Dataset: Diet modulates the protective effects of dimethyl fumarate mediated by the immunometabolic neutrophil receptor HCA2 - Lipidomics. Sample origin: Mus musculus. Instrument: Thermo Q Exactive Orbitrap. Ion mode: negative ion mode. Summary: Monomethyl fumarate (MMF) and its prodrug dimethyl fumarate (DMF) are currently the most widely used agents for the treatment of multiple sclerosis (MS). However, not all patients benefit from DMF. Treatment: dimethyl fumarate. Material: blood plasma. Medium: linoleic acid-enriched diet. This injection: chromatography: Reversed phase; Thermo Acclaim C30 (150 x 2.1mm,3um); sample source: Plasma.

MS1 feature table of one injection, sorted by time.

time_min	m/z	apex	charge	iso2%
27.24	861.825	3.7e4	-	-
28.77	1201.785	3.8e4	-	-
29.32	701.481	4.6e4	-	-
29.35	706.427	7.4e4	-	-
30.44	718.481	3.9e4	-	-
30.57	969.839	3.9e4	-	-
31.75	1133.799	4.1e4	-	-
31.99	650.363	6.7e4	-	-
31.99	670.732	6.3e4	-	-
31.99	657.867	5.6e4	-	-
31.99	674.726	5.6e4	-	-
31.99	569.855	4.4e4	-	-
31.99	687.761	4.2e4	-	-
31.99	581.872	4.2e4	-	-
31.99	380.885	3.9e4	-	-
32.35	1056.782	4.4e4	-	-
32.55	438.099	9.7e4	-	-
32.55	854.615	4.9e4	-	-
32.55	789.526	3.9e4	-	-
33.26	697.888	3.9e4	-	-
33.50	624.805	4.9e4	-	-
33.95	488.829	4.1e4	-	-
33.97	704.429	1.8e5	-	-
33.97	648.366	1.6e5	-	-
33.97	679.397	4.2e4	-	-
33.99	643.852	7.0e4	-	-
34.84	718.445	3.8e4	-	-
34.86	826.584	5.9e4	-	-
35.06	734.458	5.5e4	-	-
35.34	567.856	5.7e4	-	-
35.55	599.882	4.0e4	-	-
35.67	676.397	2.6e5	1	40
35.67	571.850	1.5e5	1	-
35.67	420.841	1.1e5	-	-
35.67	557.835	1.0e5	-	-
35.67	585.866	8.8e4	-	-
35.67	434.857	8.3e4	-	-
35.67	733.463	6.9e4	-	-
35.67	428.070	6.5e4	-	-
35.67	670.731	5.8e4	-	-
35.67	816.554	5.6e4	-	-
35.67	688.741	5.5e4	-	-
35.67	690.449	5.4e4	1	-
35.67	674.725	5.2e4	-	-
35.67	762.489	5.0e4	-	-
35.67	761.494	4.7e4	-	-
35.67	502.845	4.1e4	-	-
35.67	640.334	3.8e4	-	-
35.70	788.522	8.8e4	-	-
35.70	705.432	8.8e4	-	-
35.70	638.822	4.8e4	-	-
35.70	929.817	4.5e4	-	-
35.70	434.893	4.3e4	-	-
35.72	1190.757	3.8e4	-	-
36.08	684.747	4.5e4	-	-
36.41	553.840	5.7e4	-	-
36.41	793.839	4.1e4	-	-
36.68	1024.855	7.4e4	-	-
36.68	1092.843	6.7e4	-	-
36.68	1160.831	4.8e4	-	-
36.71	860.848	9.7e5	1	5
36.71	928.836	7.6e5	1	7
36.71	996.824	6.4e5	1	-
36.71	738.889	5.8e5	1	-
36.71	602.914	5.8e5	1	-
36.71	670.902	5.6e5	1	-
36.71	1064.811	5.4e5	1	16
36.71	806.877	5.3e5	1	-
36.71	686.426	4.9e5	-	-
36.71	874.865	4.7e5	1	-
36.71	1132.798	4.2e5	1	-
36.71	452.923	4.1e5	1	-
36.71	1200.786	3.8e5	-	-
36.71	534.926	3.8e5	1	-
36.71	942.852	3.7e5	1	-
36.71	1010.840	3.7e5	1	-
36.71	1078.827	3.5e5	1	-
36.71	714.458	3.1e5	-	-
36.71	1268.772	2.7e5	1	-
36.71	1214.802	2.6e5	1	-
36.71	1282.788	2.6e5	1	-
36.71	1146.815	2.5e5	1	-
36.71	658.395	2.5e5	-	-
36.71	1336.759	2.3e5	1	-
36.71	935.844	2.2e5	-	-
36.71	969.838	2.2e5	-	-
36.71	1105.812	2.1e5	1	-
36.71	1350.777	1.9e5	-	-
36.71	1139.806	1.9e5	-	-
36.71	894.842	1.9e5	-	-
36.71	1003.831	1.8e5	-	-
36.71	1234.779	1.8e5	-	-
36.71	1404.746	1.7e5	1	-
36.71	1173.800	1.7e5	-	-
36.71	1418.764	1.7e5	-	-
36.71	826.855	1.7e5	-	-
36.71	962.830	1.6e5	-	-
36.71	466.938	1.6e5	-	-
36.71	758.867	1.6e5	-	-
36.71	799.869	1.4e5	-	-
36.71	976.845	1.4e5	-	-
36.71	867.857	1.4e5	-	-
36.71	901.850	1.3e5	-	-
36.71	1486.750	1.3e5	-	-
36.71	888.880	1.3e5	-	-
36.71	697.887	1.3e5	-	-
36.71	833.862	1.3e5	-	-
36.71	1098.806	1.2e5	2	-
36.71	1071.819	1.2e5	-	-
36.71	752.904	1.2e5	-	-
36.71	1472.737	1.1e5	1	-
36.71	820.892	1.1e5	-	-
36.71	765.875	1.1e5	-	-
36.71	1044.834	1.0e5	-	-
36.71	684.918	9.3e4	-	-
36.71	956.870	9.3e4	-	-
36.71	908.859	9.0e4	-	-
36.71	690.880	8.9e4	-	-
36.71	731.881	8.6e4	-	-
36.71	1540.720	8.5e4	-	-
36.71	551.785	8.1e4	-	-
36.71	366.906	7.9e4	-	-
36.71	1038.327	7.9e4	-	-
36.71	840.871	7.9e4	-	-
36.71	1296.808	7.4e4	-	-
36.71	537.769	7.1e4	-	-
36.71	619.772	7.0e4	-	-
36.71	1228.815	6.5e4	-	-
36.71	1242.782	6.5e4	-	-
36.71	1276.785	6.4e4	-	-
36.71	605.757	6.2e4	-	-
36.71	1302.766	5.8e4	-	-
36.71	834.364	5.6e4	-	-
36.71	1364.789	5.2e4	-	-
36.71	868.355	4.6e4	-	-
36.71	398.951	3.8e4	-	-
36.77	834.849	8.7e4	-	-
36.77	766.861	8.7e4	-	-
36.77	902.839	8.0e4	-	-
36.77	850.904	7.9e4	-	-
36.77	1174.786	7.3e4	-	-
36.77	630.887	7.1e4	-	-
36.77	916.853	6.1e4	-	-
36.77	918.890	4.8e4	-	-
36.77	740.847	4.8e4	-	-
36.77	628.890	4.8e4	-	-
36.77	1038.816	4.7e4	-	-
36.77	672.860	4.6e4	-	-
36.77	984.844	4.1e4	-	-
36.80	329.031	4.6e5	-	-
36.80	966.814	1.0e5	-	-
36.80	698.874	7.8e4	-	-
36.80	560.903	7.5e4	-	-
36.80	782.915	5.9e4	-	-
36.80	1102.788	5.3e4	-	-
36.83	498.785	5.0e5	-	-
36.83	512.801	4.0e5	-	-
36.83	383.983	3.2e5	1	-
36.83	500.785	2.8e5	-	-
36.83	352.854	2.7e5	-	-
36.83	458.002	2.7e5	1	15
36.83	514.801	2.5e5	-	-
36.83	366.870	2.0e5	-	-
36.83	532.021	2.0e5	1	-
36.83	483.798	1.8e5	-	-
36.83	469.783	1.7e5	-	-
36.83	526.817	1.4e5	-	-
36.83	496.790	1.2e5	-	-
36.83	553.804	1.1e5	-	-
36.83	528.817	1.0e5	-	-
36.83	606.040	9.9e4	-	-
36.83	502.780	9.7e4	-	-
36.83	539.788	9.1e4	-	-
36.83	674.726	8.5e4	-	-
36.83	494.791	7.6e4	-	-
36.83	510.805	7.4e4	-	-
36.83	508.806	5.4e4	-	-
36.83	380.885	4.9e4	-	-
36.83	380.922	4.5e4	-	-
36.86	394.891	7.7e4	-	-
36.86	598.855	5.8e4	-	-
36.86	666.843	4.7e4	-	-
36.86	734.830	4.4e4	-	-
36.94	413.793	4.2e4	-	-
37.45	469.783	8.0e4	1	-
37.45	483.799	7.0e4	1	-
37.72	469.783	8.4e4	-	-
37.72	483.799	7.7e4	-	-
37.85	483.799	4.3e4	-	-
37.88	469.783	4.6e4	-	-
